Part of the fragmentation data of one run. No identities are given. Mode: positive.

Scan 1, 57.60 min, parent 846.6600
m/z	intensité
661.8331	100.0
184.0866	86.5
828.9078	22.2
660.8691	15.3
659.8293	8.2
662.5807	5.5
788.8999	3.5
787.8573	2.8
663.7960	2.3

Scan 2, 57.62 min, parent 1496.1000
m/z	intensité
629.7551	100.0
770.7775	67.1
726.7316	37.9
603.7354	37.7
752.7454	30.2
744.8478	25.4
993.0616	16.4
769.9470	13.5
363.3831	12.2
364.3917	11.2
628.9545	9.8
721.8323	9.7
775.8698	8.3
727.7501	6.1

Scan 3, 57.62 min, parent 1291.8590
m/z	intensité
1001.0432	100.0
812.9841	87.8
1179.7664	72.2
1089.0806	66.3
658.9368	44.1
674.9890	41.1
731.7372	35.4
1000.1204	34.8
1065.8169	30.7
721.8216	26.6
1274.4105	24.2
601.1200	24.0
1205.4188	23.0
735.9280	22.9

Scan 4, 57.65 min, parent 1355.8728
m/z	intensité
787.8361	100.0
786.8326	75.8
568.8955	16.9
788.9886	15.3
1065.1323	11.8
771.8887	11.6
667.0052	6.6
770.9071	4.3
812.9908	4.0
459.0112	3.9
1195.4144	3.9
461.4374	3.8
1098.0736	3.7
1338.7791	3.5

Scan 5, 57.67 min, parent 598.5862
m/z	intensité
580.7636	100.0
542.6049	73.0
581.7825	22.3
426.6573	20.7
540.8035	18.9
579.8176	17.7
541.7593	11.0
258.3120	6.9
566.7607	5.8
467.7626	5.3
396.7277	5.0
436.7657	4.7
510.7116	4.4
514.8062	4.2

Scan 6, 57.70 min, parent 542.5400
m/z	intensité
524.5304	100.0
285.2979	25.8
267.2872	17.0
284.2945	13.6
286.3008	13.5
257.2665	11.3
266.2837	10.6
268.2904	9.0
506.5200	7.7
256.2631	7.3
258.2698	5.9
523.5259	5.6
303.3080	5.2
95.0854	3.3

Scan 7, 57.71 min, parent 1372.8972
m/z	intensité
787.9329	100.0
788.9258	81.4
786.8213	49.3
789.9519	11.1
585.9252	8.8
718.9653	8.2
1355.3785	7.4
814.8051	7.2
798.8705	6.9
1358.1251	6.7
791.0619	6.6
1234.4805	6.1
1207.1233	5.5
761.9601	5.4

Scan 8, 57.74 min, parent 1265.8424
m/z	intensité
1235.7783	100.0
975.0193	78.2
925.2206	66.8
760.8013	50.9
1227.9021	42.3
814.2603	37.9
815.7546	36.1
991.0680	34.3
984.0687	34.2
744.8727	32.8
1248.2228	29.9
1264.2009	25.9
1063.2534	25.5
1208.1824	25.2

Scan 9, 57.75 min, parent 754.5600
m/z	intensité
391.4308	100.0
390.4461	57.3
392.4272	57.2
736.7950	35.2
364.4400	29.6
365.4268	19.8
363.4426	19.2
735.7980	4.0
393.1600	3.5
613.6222	3.0
695.8164	2.1

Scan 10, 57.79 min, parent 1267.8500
m/z	intensité
744.7019	100.0
733.0432	85.1
1210.2007	79.8
1156.3420	72.2
691.9041	56.8
1232.1094	56.4
1208.6780	54.5
910.9199	49.2
1223.0144	47.4
548.5562	46.0
578.7853	44.9
914.3832	40.0
1159.2423	39.6
1070.0060	36.8

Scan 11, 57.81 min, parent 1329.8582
m/z	intensité
745.8770	100.0
744.8525	73.4
746.9033	25.0
1039.0968	19.7
761.9552	12.1
760.8658	10.5
720.9249	5.0
585.9027	4.6
774.8875	3.8
767.0530	2.8
762.8828	2.2

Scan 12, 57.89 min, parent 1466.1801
m/z	intensité
721.8162	100.0
720.7906	97.2
745.8175	61.6
744.7863	49.6
746.8205	25.2
722.7815	19.1
759.9080	14.0
734.8686	11.2
758.8144	10.0
735.8170	9.6
928.9148	9.0
927.8755	6.7
1406.4490	6.1
904.9089	5.3

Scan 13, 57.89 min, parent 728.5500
m/z	intensité
587.8013	100.0
365.4482	52.1
709.8131	21.4
390.4773	19.6
391.4685	16.6
366.4338	15.3
710.7964	12.5
389.4752	7.2
388.4594	5.8
392.4548	4.6
586.9304	4.1

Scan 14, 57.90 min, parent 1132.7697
m/z	intensité
971.0308	100.0
646.8997	60.5
1115.2006	49.7
1021.1652	29.2
714.7767	28.1
309.3766	20.8
979.1522	20.1
572.6232	17.1
628.1774	15.5
946.6743	14.1
629.1399	13.8
1073.6218	13.4
994.4093	12.5
809.8489	12.1

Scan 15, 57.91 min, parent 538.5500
m/z	intensité
239.2943	100.0
520.6575	41.4
521.3364	33.8
505.2446	9.6
519.6956	5.0
283.2628	5.0
482.6544	2.8
211.2322	2.1

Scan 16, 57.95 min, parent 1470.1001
m/z	intensité
603.7604	100.0
604.8411	66.4
744.7686	65.1
726.6871	48.1
727.8682	47.1
745.7432	46.4
968.0724	13.3
771.8483	10.3
748.9242	9.5
770.9355	8.7
967.2660	8.4
630.8401	8.0
722.9226	7.5
752.9318	7.3

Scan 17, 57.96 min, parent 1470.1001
m/z	intensité
184.0731	100.0
185.0773	19.0
186.0771	12.9
1298.6467	11.3
1162.6093	10.0
124.9999	9.2
1298.3481	7.5
1246.8855	6.5
119.0882	5.3
1322.2230	4.9
1283.0553	4.9
540.2128	4.9
576.1468	4.8
1260.6216	4.8

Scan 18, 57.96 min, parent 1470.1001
m/z	intensité
603.6957	100.0
744.8007	70.7
726.8237	43.0
721.8973	17.2
967.0991	15.9
722.8638	15.6
748.8964	14.6
629.8074	14.1
747.8607	13.7
749.8370	10.9
770.7851	10.1
720.9209	9.0
364.4391	8.4
723.9108	7.5

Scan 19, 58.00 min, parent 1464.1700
m/z	intensité
720.8099	100.0
744.7943	71.3
734.8434	11.6
758.7838	11.6
927.9126	10.4
718.8067	10.1
719.9655	8.5
745.7359	8.3
746.8831	7.4
1405.5784	5.7
903.9896	4.5

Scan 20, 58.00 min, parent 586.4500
m/z	intensité
474.3206	100.0
427.4333	54.9
530.3823	45.0
297.3342	40.1
441.4491	36.2
418.2590	30.9
296.3308	27.4
473.3164	25.1
455.4652	22.0
428.4352	18.1
539.5579	17.1
381.4277	16.6
426.4303	15.9
525.5422	15.6

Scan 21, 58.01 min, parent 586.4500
m/z	intensité
530.6033	100.0
567.8345	51.0
568.7709	27.9
529.5919	27.6
474.5269	7.8
455.6718	3.6
539.7950	3.6
381.6500	3.5
395.7177	3.0
473.5133	2.7
442.7075	2.6
511.7958	2.5
469.7587	2.5
531.5005	2.4

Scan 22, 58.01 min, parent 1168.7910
m/z	intensité
682.9343	100.0
1007.0580	72.9
844.9745	59.5
585.2092	51.4
808.7264	43.3
1151.0071	42.4
776.3702	23.1
566.7458	17.7
1012.1798	17.0
620.9443	15.0
607.2343	14.8
986.2510	14.0
585.9303	13.4
712.8693	13.2

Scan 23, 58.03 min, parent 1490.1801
m/z	intensité
744.8129	100.0
746.8243	90.0
745.8281	62.9
758.8375	18.7
770.8060	12.0
720.8396	11.1
760.8518	9.3
759.8253	7.6
927.9220	7.1
929.0089	5.4
1431.5164	4.5
930.0244	3.7
1430.5865	2.3

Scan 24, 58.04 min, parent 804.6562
m/z	intensité
184.0730	100.0
185.0770	15.3
186.0760	11.5
97.1010	10.6
539.2675	7.1
163.1457	6.8
568.3409	6.6
695.4595	6.4
175.2210	6.3
710.4154	6.2
245.8610	6.1
694.8344	6.0
237.1225	5.9
466.1177	5.5

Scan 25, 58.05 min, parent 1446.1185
m/z	intensité
629.7354	100.0
770.8439	81.5
769.9225	16.9
676.7891	10.2
993.1298	9.5
719.9056	7.7
577.7689	7.5
768.5425	6.9
627.9987	6.4
720.7042	6.2
578.8181	4.8
727.7177	4.8
744.8484	4.5
1424.3477	4.3

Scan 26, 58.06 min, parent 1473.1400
m/z	intensité
745.8854	100.0
746.7884	95.6
605.7778	93.2
744.8735	87.6
604.7324	73.8
603.8423	59.1
729.8489	49.0
727.8494	44.5
728.8186	42.6
747.8073	41.1
726.7853	36.0
364.4409	31.8
607.0127	28.1
587.7891	22.0

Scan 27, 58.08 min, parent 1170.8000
m/z	intensité
846.9332	100.0
684.8257	97.3
1153.1672	89.7
745.8796	86.7
1008.9615	51.8
666.1111	45.7
847.9321	40.7
1045.7362	36.0
787.2638	35.6
664.8340	35.4
465.1259	33.7
1059.4110	33.6
569.4550	33.3
585.7904	32.6

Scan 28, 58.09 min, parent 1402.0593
m/z	intensité
727.7825	100.0
726.7731	78.9
676.8176	42.4
677.8145	34.5
899.1383	30.8
746.8461	23.5
950.1007	23.3
365.3719	22.1
900.0826	21.6
747.9337	18.6
585.8632	15.0
949.2023	9.4
708.8820	8.1
748.8997	7.1

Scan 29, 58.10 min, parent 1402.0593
m/z	intensité
726.7175	100.0
364.3218	37.2
676.7974	35.3
949.0670	21.2
899.0566	18.4
746.8610	12.4
585.8009	9.5
535.7021	7.6
313.3340	7.1
747.9075	6.7
725.7200	4.5
708.7501	4.2
675.9462	3.8
898.3878	3.0

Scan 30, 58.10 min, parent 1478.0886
m/z	intensité
752.7391	100.0
726.7534	56.8
390.4335	19.6
744.9087	19.4
974.9481	18.4
732.8392	16.6
611.7311	14.2
734.9065	13.2
746.8883	13.2
364.4120	12.6
745.8542	10.5
760.9375	9.4
720.9221	7.5
585.7754	5.7

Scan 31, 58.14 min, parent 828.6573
m/z	intensité
810.9563	100.0
643.8864	98.0
770.9047	89.2
184.1146	64.6
687.8890	39.3
769.9476	22.0
603.8093	10.3
629.8524	9.5
645.8250	9.4
185.0936	9.3
631.8173	8.0
716.8727	7.9
707.8556	7.5
784.9067	6.7

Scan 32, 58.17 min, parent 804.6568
m/z	intensité
663.7981	100.0
619.7776	12.5
184.1489	10.2
605.8359	8.1
786.8943	5.9
744.9373	3.8
746.8469	3.6
185.1220	2.6
453.4400	2.2

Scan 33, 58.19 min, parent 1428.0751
m/z	intensité
726.7509	100.0
727.7648	97.3
703.7155	60.4
364.3545	59.2
702.8463	58.9
926.0100	25.9
365.4019	22.0
949.9963	21.8
562.8261	14.0
585.6558	12.6
976.1735	11.6
586.7467	11.4
561.7393	11.3
753.7965	9.9

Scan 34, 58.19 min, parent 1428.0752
m/z	intensité
726.7528	100.0
702.7302	58.3
364.4028	35.5
925.0435	20.0
949.0499	13.1
390.2989	11.4
975.1508	7.9
561.6962	7.6
752.8605	6.9
585.8193	6.2
339.4154	5.3
486.5859	3.8
725.5526	3.6
708.8250	3.3

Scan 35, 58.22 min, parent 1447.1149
m/z	intensité
604.8030	100.0
745.8942	98.8
603.8204	75.2
744.8242	71.4
605.7935	66.6
746.9280	55.8
630.8322	24.0
703.8201	21.8
704.8202	20.9
504.5550	15.1
969.0648	13.2
631.8345	13.2
748.0931	12.7
771.0806	12.3

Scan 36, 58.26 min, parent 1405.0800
m/z	intensité
703.7615	100.0
702.7778	89.3
364.3849	41.4
926.0414	21.9
925.0820	18.2
365.3547	16.6
562.8382	14.0
561.7592	13.1
390.4227	9.5
684.8084	8.0
952.1642	6.1
704.7306	4.6
702.1116	4.3
685.7841	4.1

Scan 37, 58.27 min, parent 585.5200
m/z	intensité
566.7857	100.0
529.5574	95.5
567.7778	57.9
538.7955	9.7
524.7621	9.5
468.7108	8.6
530.5685	8.3
550.8249	7.2
510.7141	6.3
482.7075	6.1
473.5179	5.5
496.8001	5.4
551.7689	4.7
497.6960	4.2

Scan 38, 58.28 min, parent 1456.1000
m/z	intensité
753.8041	100.0
754.8688	72.8
752.7308	41.3
390.3969	33.5
703.8396	31.7
702.8128	20.6
977.2024	13.3
952.1012	12.3
613.8679	11.2
976.1661	10.8
704.9117	10.7
365.3359	10.6
611.7443	9.7
953.1320	9.4

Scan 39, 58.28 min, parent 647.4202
m/z	intensité
591.3593	100.0
535.2961	78.6
647.4221	57.1
479.2315	14.7

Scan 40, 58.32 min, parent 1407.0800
m/z	intensité
703.7952	100.0
704.7784	87.2
702.8409	59.7
705.8365	30.4
364.3403	29.7
927.1646	27.3
928.1296	21.0
926.0498	16.9
562.7367	16.2
685.8182	13.0
561.8113	11.2
838.9154	7.0
840.0039	6.5
925.0518	6.0

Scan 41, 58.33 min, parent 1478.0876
m/z	intensité
746.8358	100.0
752.8323	42.1
753.8761	42.0
778.8157	39.7
760.9236	39.6
734.8478	37.5
747.8840	34.6
727.8263	31.9
390.4561	31.7
721.0101	30.6
754.8069	30.5
728.9092	25.6
733.8487	23.2
977.1768	20.6

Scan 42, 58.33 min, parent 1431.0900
m/z	intensité
728.7875	100.0
727.9119	81.7
729.7861	58.4
703.8275	33.6
364.4312	31.8
704.8740	31.2
702.9332	29.7
727.1942	29.5
587.8079	21.5
952.2185	20.2
753.9265	19.6
588.8468	19.0
951.2063	17.1
391.4729	17.0

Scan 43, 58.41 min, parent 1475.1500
m/z	intensité
631.8325	100.0
772.7477	79.2
630.8105	67.5
771.9125	41.4
629.7372	39.4
773.8615	28.1
632.9283	25.0
703.8474	19.4
770.9584	17.2
1361.0769	14.5
703.0413	14.4
746.7074	9.2
1341.9662	8.8
770.0986	8.4

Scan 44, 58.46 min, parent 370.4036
m/z	intensité
354.4349	100.0
314.3886	59.4
195.1582	52.8
174.2119	45.5
203.8789	43.3
295.3204	42.8
283.1974	25.9
272.8512	23.6
248.1894	23.1
275.7889	21.7
281.2404	21.5
109.1101	20.9
223.2151	20.1
217.1823	19.4

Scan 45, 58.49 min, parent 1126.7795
m/z	intensité
1109.1865	100.0
640.8657	56.6
592.6548	50.0
802.8909	43.0
1091.9460	39.7
965.0446	36.5
896.7859	30.9
966.3116	30.3
975.2216	29.8
658.4373	28.5
795.9127	22.6
552.1235	19.8
963.8699	19.5
468.1128	17.4

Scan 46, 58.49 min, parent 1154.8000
m/z	intensité
831.0321	100.0
667.7834	81.3
668.8645	74.6
1114.7168	71.5
993.2175	54.2
723.6227	53.4
650.9894	49.3
644.8024	47.7
625.7241	37.8
830.2794	32.7
1095.4529	31.9
770.8497	29.8
1055.2476	27.0
694.9792	20.5

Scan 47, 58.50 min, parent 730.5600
m/z	intensité
340.2925	100.0
339.2891	66.6
341.2951	57.6
184.0731	22.7
391.2798	18.0
390.2758	11.9
392.2826	9.7
293.3026	3.6
292.3005	2.9
95.0855	2.7
265.2519	2.4
712.5534	2.1

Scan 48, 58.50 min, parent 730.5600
m/z	intensité
391.4671	100.0
390.4585	86.7
711.7996	33.1
392.4851	28.7
712.7974	20.8
341.4241	6.7
588.8462	3.1
561.7684	2.4

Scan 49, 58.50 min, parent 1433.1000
m/z	intensité
730.7638	100.0
729.8032	76.8
704.9109	60.4
390.4465	45.8
703.7538	41.5
391.4132	35.6
731.8375	34.6
728.9523	27.6
702.9333	26.7
953.1483	25.9
954.2018	23.7
365.4141	18.5
364.3641	17.9
952.2058	17.9

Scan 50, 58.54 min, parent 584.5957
m/z	intensité
566.8548	100.0
380.7058	7.6
529.6137	7.1
440.6593	6.7
550.8506	6.0
524.7548	5.8
454.6975	5.4
496.7325	5.1
468.7090	4.8
565.8491	4.7
567.7030	4.7
538.7933	4.5
408.6657	3.9
482.7269	3.9

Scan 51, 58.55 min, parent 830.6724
m/z	intensité
689.8208	100.0
645.7964	15.4
812.9642	13.8
184.2010	7.0
773.0227	4.6
771.9554	3.1
246.2284	3.0
668.8767	2.9
689.0472	2.6
575.8355	2.4
770.9719	2.0

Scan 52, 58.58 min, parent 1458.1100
m/z	intensité
729.7620	100.0
728.7435	53.4
730.8641	47.0
390.4051	39.3
391.4150	29.0
978.0923	22.1
979.1558	21.1
588.8087	18.9
392.3676	9.5
589.8264	9.1
711.7924	8.3
340.3953	7.9
587.7340	5.9
727.9490	5.4

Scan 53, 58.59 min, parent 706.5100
m/z	intensité
184.0730	100.0
341.2943	20.2
340.2939	16.0
342.2987	15.3
565.5462	10.0
106.9110	6.2
560.9302	5.2
343.3005	4.7
178.8260	4.2
107.8876	4.2
593.6118	3.9
95.0842	3.9
379.1676	3.8
166.0090	3.8

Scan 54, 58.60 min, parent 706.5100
m/z	intensité
565.7156	100.0
366.4104	46.0
365.3727	36.0
564.7292	34.4
688.8168	16.0
364.4171	14.9
687.8455	11.8
184.1379	10.9
340.4076	10.6
563.8079	10.0
661.6637	7.6
368.4231	7.1
647.6190	5.5
648.5647	2.5

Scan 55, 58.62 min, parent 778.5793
m/z	intensité
390.4141	100.0
389.4625	32.4
760.7885	19.9
388.4329	17.6
391.3797	8.2
637.7484	5.1
717.7614	3.8
475.4193	2.6

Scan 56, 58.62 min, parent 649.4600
m/z	intensité
300.2892	100.0
537.3417	65.8
282.2787	63.0
593.4034	59.9
264.2682	48.5
536.3362	32.6
265.2527	23.4
630.6169	19.9
301.2929	18.4
631.6206	13.2
592.4005	11.7
283.2819	10.7
349.3431	6.9
252.2682	5.2

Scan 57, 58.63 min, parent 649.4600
m/z	intensité
593.5754	100.0
592.6393	33.9
537.5181	10.5
630.8506	8.1
631.8296	6.8
594.2314	6.5
536.5250	4.0
591.8177	3.7
301.3233	2.2

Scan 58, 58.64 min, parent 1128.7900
m/z	intensité
1111.2437	100.0
967.0554	47.3
1001.4980	39.1
498.6027	36.7
830.7169	28.9
975.2891	28.3
640.8137	27.9
496.6573	23.4
499.6541	23.0
772.9502	21.9
642.0300	20.7
804.0454	18.5
761.1704	15.9
642.9993	14.9

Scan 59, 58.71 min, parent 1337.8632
m/z	intensité
772.7500	100.0
770.7953	19.6
1320.3934	9.1
630.9426	8.6
971.1722	5.9
566.8109	4.7
530.5913	4.4
773.6630	3.9
569.0674	3.7
631.9752	3.2
1291.1112	2.9
985.7175	2.8
955.5256	2.5
283.2713	2.4

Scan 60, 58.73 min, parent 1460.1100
m/z	intensité
730.9130	100.0
729.8970	98.6
731.8260	48.4
391.4279	46.3
980.5377	37.5
979.2023	35.4
732.7615	33.6
758.6285	19.7
728.8687	18.4
590.8500	17.9
1252.4784	16.5
339.3932	15.1
711.6432	14.5
1334.2365	13.3

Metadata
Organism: Homo sapiens
Instrument: LTQ Orbitrap Velos
Material: primary human airway epithelial cells
Time: 0 h
Treatment: icMERS-CoV infection
Method: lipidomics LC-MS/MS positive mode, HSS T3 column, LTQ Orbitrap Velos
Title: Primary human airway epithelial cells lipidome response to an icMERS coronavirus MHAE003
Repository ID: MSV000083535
